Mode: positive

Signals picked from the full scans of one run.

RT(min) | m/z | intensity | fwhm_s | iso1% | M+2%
18.67 | 163.953 | 1.3e1 | 5 | - | -
18.68 | 287.890 | 6.1e0 | 3 | - | -
18.68 | 151.964 | 3.0e0 | 7 | - | -
18.68 | 609.658 | 2.0e0 | 4 | - | -
18.69 | 146.941 | 1.7e1 | 5 | - | -
18.70 | 117.940 | 3.7e1 | 8 | - | -
18.70 | 114.076 | 9.1e0 | 11 | - | -
18.70 | 280.861 | 3.0e0 | 4 | - | -
18.70 | 135.953 | 3.0e1 | 4 | - | -
18.71 | 163.101 | 8.1e0 | 2 | - | -
18.71 | 102.088 | 7.1e0 | 5 | - | -
18.71 | 101.969 | 5.7e0 | 5 | - | -
18.71 | 480.707 | 4.1e0 | 5 | - | -
18.72 | 100.936 | 1.6e1 | 6 | - | -
18.72 | 107.950 | 1.5e1 | 9 | - | -
18.72 | 105.966 | 5.7e0 | 5 | - | -
18.73 | 336.863 | 5.1e0 | 3 | - | -
18.74 | 111.995 | 3.0e0 | 3 | - | -
18.75 | 130.972 | 4.4e1 | 3 | - | -
18.75 | 142.961 | 1.7e1 | 4 | - | -
18.76 | 102.101 | 4.1e0 | 3 | - | -
18.76 | 422.753 | 2.0e0 | 4 | - | -
18.77 | 116.957 | 3.0e0 | 3 | - | -
18.78 | 112.957 | 1.1e1 | 4 | - | -
18.78 | 238.949 | 5.1e0 | 8 | - | -
18.80 | 414.738 | 1.0e1 | 4 | - | -
18.81 | 115.967 | 6.1e0 | 5 | - | -
18.81 | 118.948 | 4.8e1 | 7 | - | -
18.81 | 128.953 | 4.1e1 | 5 | - | -
18.81 | 265.863 | 2.0e0 | 5 | - | -
18.83 | 133.927 | 3.0e0 | 3 | - | -
18.85 | 276.899 | 1.0e1 | 5 | - | -
18.85 | 101.967 | 8.1e0 | 5 | - | -
18.85 | 140.963 | 6.1e0 | 3 | - | -
18.85 | 105.936 | 3.0e0 | 3 | - | -
18.86 | 115.973 | 6.1e0 | 4 | - | -
18.86 | 126.981 | 5.1e0 | 5 | - | -
18.87 | 163.948 | 1.5e1 | 4 | - | -
18.87 | 159.970 | 1.9e1 | 4 | - | -
18.87 | 114.963 | 1.1e1 | 5 | - | -
